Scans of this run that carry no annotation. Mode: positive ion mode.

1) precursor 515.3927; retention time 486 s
```text
95.0874	49
121.0671	55
124.0886	57
133.0843	60
237.2308	49
302.0089	48
394.3561	49
453.3050	60
472.7871	60
515.3918	1000
```

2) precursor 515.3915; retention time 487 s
```text
140.1168	60
144.0426	75
174.1319	73
175.1511	64
217.1937	66
231.0744	68
236.2396	65
271.1660	60
512.5767	112
515.3940	1000
```

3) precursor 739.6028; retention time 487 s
```text
141.1587	62
184.0725	944
184.1205	63
185.0754	127
186.0775	131
381.2965	1000
382.2993	330
601.5164	64
683.4910	61
736.5760	83
```

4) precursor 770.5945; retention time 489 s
```text
124.9984	77
126.0554	130
164.0095	94
184.0734	1000
204.0863	225
366.1327	96
520.5020	59
627.5438	62
768.5956	78
770.6034	96
```

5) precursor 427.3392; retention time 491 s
```text
120.0850	116
123.0368	108
125.0780	114
125.1291	114
149.1276	140
311.1444	108
315.1967	120
371.2074	124
380.3916	116
427.3394	1000
```

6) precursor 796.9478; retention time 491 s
```text
138.0539	346
184.0737	439
204.0855	1000
250.1722	171
350.1412	180
366.1396	680
367.1413	428
520.5188	182
536.5041	259
794.5995	252
```

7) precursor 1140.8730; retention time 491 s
```text
580.4371	141
756.5851	146
760.5671	146
780.5485	773
780.7054	191
781.0443	169
781.5552	437
781.6833	160
782.5685	1000
783.5671	427
```

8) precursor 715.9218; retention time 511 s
```text
138.0548	200
168.0649	271
184.0748	549
185.0795	240
204.0878	1000
205.0902	187
366.1417	380
520.5053	202
575.5002	297
577.5164	343
```

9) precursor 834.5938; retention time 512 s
```text
184.0738	1000
185.0765	108
186.0791	120
236.2371	250
264.2671	226
492.4765	541
493.4793	122
538.5800	92
577.5078	121
816.5852	100
```

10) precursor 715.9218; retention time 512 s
```text
79.8949	139
126.0514	153
144.0642	160
184.0734	867
186.0763	266
187.0831	188
204.0854	1000
366.1402	462
520.5103	181
577.5179	543
```

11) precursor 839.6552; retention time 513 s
```text
184.0731	1000
236.2351	96
493.4801	116
577.5283	103
578.5137	120
579.5229	109
580.5302	107
780.5428	95
780.5526	109
836.6050	87
```

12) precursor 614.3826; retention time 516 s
```text
126.0569	174
138.0545	477
144.0659	183
168.0649	652
186.0742	268
204.0847	1000
205.0857	178
264.2681	253
502.4971	226
520.5056	442
```

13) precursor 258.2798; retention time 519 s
```text
106.0674	139
123.0789	135
168.0847	125
174.0541	145
175.0634	1000
176.0673	332
182.0661	129
186.0599	255
188.0687	189
189.0797	270
```

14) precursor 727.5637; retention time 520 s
```text
123.1142	204
184.0736	1000
307.3022	179
337.2746	573
339.2876	333
392.2989	188
411.1257	167
585.5311	194
589.5371	194
668.4994	179
```

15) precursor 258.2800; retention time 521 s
```text
76.9817	87
131.0905	79
146.0613	103
147.0887	84
157.0739	85
162.0706	79
175.0629	1000
180.2095	95
188.0726	113
189.0790	83
```

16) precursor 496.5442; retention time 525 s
```text
120.0871	134
121.1086	131
132.1239	149
254.2823	210
268.2958	238
272.2924	154
421.3934	152
478.5131	138
494.3614	127
496.5422	1000
```

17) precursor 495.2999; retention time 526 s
```text
163.1449	177
240.2665	142
244.2578	120
249.1922	120
254.2840	161
286.3194	130
303.3054	107
322.3476	108
478.5366	185
495.2979	1000
```

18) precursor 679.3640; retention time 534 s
```text
215.1431	461
271.2046	419
279.1140	431
335.1790	950
509.1861	1000
565.2517	680
566.2481	475
621.3124	666
643.2928	354
676.5336	241
```

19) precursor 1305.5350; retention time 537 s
```text
679.3608	455
680.3593	293
681.3638	261
683.2238	384
684.2474	235
685.2459	1000
686.2532	387
687.2453	833
780.5395	331
782.5729	258
```

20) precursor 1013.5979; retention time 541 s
```text
389.3406	90
390.3443	51
391.2816	121
393.2976	1000
394.2633	67
394.2997	317
395.2102	51
621.3073	77
643.2903	312
644.2972	177
```

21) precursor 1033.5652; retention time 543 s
```text
109.1010	201
127.1105	188
395.3647	180
412.3795	261
413.2668	1000
414.2698	420
621.3091	272
622.3114	426
643.2918	362
644.3024	334
```

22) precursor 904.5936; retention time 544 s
```text
271.2095	108
286.3100	130
287.1821	84
335.1808	88
509.1871	111
565.2479	233
566.2552	133
621.3095	1000
622.3122	262
623.3146	144
```

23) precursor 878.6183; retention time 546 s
```text
184.0719	228
264.2657	293
451.3708	470
506.4881	219
518.4934	747
519.4951	195
536.5070	1000
537.5078	273
538.5972	183
699.5798	253
```

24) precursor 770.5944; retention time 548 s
```text
146.9816	53
164.0123	103
184.0726	1000
184.1011	69
185.0767	161
186.0785	56
341.3067	104
434.3586	107
627.5249	71
768.5725	78
```

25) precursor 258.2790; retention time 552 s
```text
109.0738	97
133.0533	107
145.1042	90
146.0583	201
147.0687	138
149.0648	85
175.0636	1000
176.0658	116
188.0723	134
189.0783	107
```

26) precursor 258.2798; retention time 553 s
```text
79.8897	66
109.0979	62
135.0161	71
147.0672	95
172.1366	61
175.0626	1000
176.0681	116
186.0547	62
188.0701	170
189.0760	115
```

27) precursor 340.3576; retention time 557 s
```text
97.1257	135
109.1041	119
130.1232	129
143.0046	121
163.1400	119
184.0695	123
232.1546	138
255.1296	144
284.2962	148
340.3566	1000
```

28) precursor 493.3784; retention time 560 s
```text
240.2671	345
244.2681	288
254.2842	485
268.2986	515
405.3261	763
406.3288	307
433.3225	739
434.3218	860
435.3192	272
451.3357	1000
```

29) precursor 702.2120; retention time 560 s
```text
184.0722	1000
223.0625	908
339.2899	560
355.0691	517
364.2590	269
371.1011	874
372.1004	327
429.0887	278
430.0916	295
445.1226	310
```

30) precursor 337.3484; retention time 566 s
```text
148.0568	1000
184.1775	800
196.0878	750
217.1910	938
224.0672	750
253.1555	700
254.1464	663
284.2933	688
320.3953	900
321.3496	712
```

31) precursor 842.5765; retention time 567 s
```text
148.0930	144
151.0979	124
184.0729	1000
188.0960	126
203.1788	126
219.1758	495
303.2260	134
782.5342	156
839.6558	325
840.6576	128
```

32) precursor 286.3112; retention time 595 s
```text
142.0745	107
146.0603	176
147.0637	107
174.0536	179
175.0627	1000
176.0710	229
177.1117	101
186.0539	438
188.0698	193
189.0852	104
```

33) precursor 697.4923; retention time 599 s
```text
257.2714	147
264.2691	1000
265.2714	158
490.4953	129
502.4950	257
504.5138	169
520.5076	220
521.5236	132
624.3892	133
697.4832	158
```

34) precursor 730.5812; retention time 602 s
```text
184.0739	1000
263.2377	89
264.2761	101
282.2794	89
337.2703	74
466.5316	142
532.5081	214
550.5168	124
551.5117	83
589.5211	89
```

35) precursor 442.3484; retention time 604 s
```text
135.1177	163
181.1524	139
204.1377	123
205.1699	148
212.1035	125
291.1985	125
371.1158	152
381.3715	136
439.4955	128
442.3461	1000
```

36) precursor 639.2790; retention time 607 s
```text
215.1430	157
243.1799	128
271.2057	403
279.1164	631
280.1192	185
335.1781	1000
336.1818	178
497.2728	128
621.3066	204
639.2787	577
```

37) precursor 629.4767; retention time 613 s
```text
77.9790	110
124.0862	118
133.0870	105
147.1170	110
317.2130	298
363.1224	110
373.2466	153
458.3518	111
515.5331	110
629.4754	1000
```

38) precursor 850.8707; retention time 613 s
```text
168.1132	68
184.0708	77
355.0707	101
371.0973	60
372.1108	82
441.2119	64
466.5337	1000
467.5367	348
468.5436	94
577.4992	59
```

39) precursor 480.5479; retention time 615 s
```text
96.0902	108
170.1238	116
207.0218	118
228.2790	111
254.2773	116
258.2784	162
270.3203	134
296.3394	111
478.5376	224
480.5497	1000
```

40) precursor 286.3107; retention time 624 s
```text
68.9650	105
99.0094	133
146.0585	205
147.0681	225
174.0583	254
175.0627	1000
180.1079	105
186.0544	613
188.0685	148
245.1394	111
```

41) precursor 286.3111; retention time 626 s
```text
146.0620	146
147.0698	130
174.0559	211
175.0618	1000
176.0660	203
186.0548	527
188.0689	415
189.0791	129
200.1137	109
284.1649	117
```

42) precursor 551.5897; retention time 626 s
```text
144.0739	114
158.0919	114
264.2675	284
268.3047	222
282.3145	193
296.3340	147
492.5496	1000
493.5515	500
505.4188	124
533.2935	126
```

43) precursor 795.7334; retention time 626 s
```text
158.9628	68
184.0762	110
198.1278	65
260.0619	90
260.1654	1000
261.1671	234
466.5269	193
467.5636	72
536.5762	249
537.5837	126
```

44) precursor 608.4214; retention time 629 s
```text
102.0647	179
127.1182	192
218.9315	169
261.1687	169
296.3018	174
334.1961	169
473.3879	182
605.5000	232
606.5593	285
608.4188	1000
```

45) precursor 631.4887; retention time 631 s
```text
313.2713	140
314.2721	182
319.2226	211
320.2435	121
331.1576	95
425.3642	90
553.5453	93
577.5054	87
629.4814	91
631.4901	1000
```

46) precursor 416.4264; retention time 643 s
```text
108.0440	88
120.0852	102
162.0202	94
212.0288	86
218.9175	130
249.1116	107
289.2151	89
315.2049	94
397.2836	91
416.4257	1000
```

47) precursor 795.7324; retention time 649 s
```text
184.0759	50
185.8378	47
247.8830	52
258.1517	72
260.1650	1000
261.1654	218
273.2237	48
461.1988	43
536.5753	155
537.5773	44
```

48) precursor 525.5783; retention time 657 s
```text
244.2809	64
282.2817	65
283.2884	66
490.5279	69
506.5265	105
507.5403	102
512.4584	62
522.5620	339
523.5592	578
525.5822	1000
```

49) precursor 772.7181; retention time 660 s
```text
101.0631	54
110.0717	55
195.1091	59
237.1082	92
494.5650	1000
495.5697	354
496.5751	108
560.5026	107
639.4882	54
770.6765	89
```

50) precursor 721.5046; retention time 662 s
```text
184.1101	169
435.4434	221
494.5670	1000
495.5649	619
496.5793	208
560.4944	188
577.5152	268
578.5120	214
663.4548	190
721.5053	183
```

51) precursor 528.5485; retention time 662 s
```text
123.1185	143
217.0476	151
286.3112	157
389.6612	126
466.0603	128
507.5687	219
525.5853	319
526.5363	211
526.5789	242
528.5523	1000
```

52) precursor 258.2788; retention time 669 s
```text
128.8880	121
147.0639	179
175.0623	1000
175.0945	118
175.1197	102
176.0650	166
186.0524	101
186.1111	127
188.0688	137
190.0858	113
```

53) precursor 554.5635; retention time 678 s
```text
288.1957	428
424.3522	188
492.5502	408
494.5667	558
496.5785	254
510.5532	197
533.5523	166
534.5488	158
552.4641	244
554.5659	1000
```

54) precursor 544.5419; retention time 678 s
```text
216.9212	293
259.1262	198
260.2858	207
284.2837	376
286.2736	216
371.1574	204
541.5534	886
541.6017	284
542.5618	1000
544.5413	324
```

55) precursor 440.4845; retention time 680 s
```text
124.0869	148
226.2489	245
240.2683	219
268.2999	296
286.3155	148
383.2968	162
422.4773	406
438.1534	192
438.4701	538
440.4849	1000
```

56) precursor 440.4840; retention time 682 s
```text
226.2561	415
230.2469	146
240.2703	173
244.2657	276
268.2993	179
272.2911	155
290.0070	139
422.4709	182
438.4677	1000
440.4805	621
```

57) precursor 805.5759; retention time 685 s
```text
487.6613	149
494.5668	1000
495.5646	317
496.5642	130
510.5572	174
511.5611	145
522.5565	155
596.8817	134
672.6237	232
805.5720	193
```

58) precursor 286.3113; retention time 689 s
```text
119.0895	101
138.1150	107
147.0705	159
175.0631	1000
176.0674	117
186.0571	348
187.0639	192
188.0720	302
199.0861	103
284.1764	135
```

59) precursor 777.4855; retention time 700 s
```text
184.0746	191
195.1261	152
316.7061	146
494.5636	347
495.5731	413
496.5700	193
510.5612	679
511.5649	261
641.5109	1000
642.5193	552
```

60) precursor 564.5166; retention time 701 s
```text
149.0211	203
264.2659	300
286.3055	222
506.5726	179
561.3795	191
561.4125	236
561.4501	191
562.5261	260
562.6124	182
564.5182	1000
```

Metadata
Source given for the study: Pseudomonas aeruginosa group
Acquired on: maXis
Study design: Sputum samples from people with cystic fibrosis, healthy controls and a control group were grown in artificial media mimicking the CF lung at different pH values. The design tests how medium pH affects the metabolome of the resulting cultures. Raw sputum samples are also included.
Setting: pH 5
Material: sputum culture in artificial CF medium
Health: cystic fibrosis
Project: WinCF pH Experiments
Accession: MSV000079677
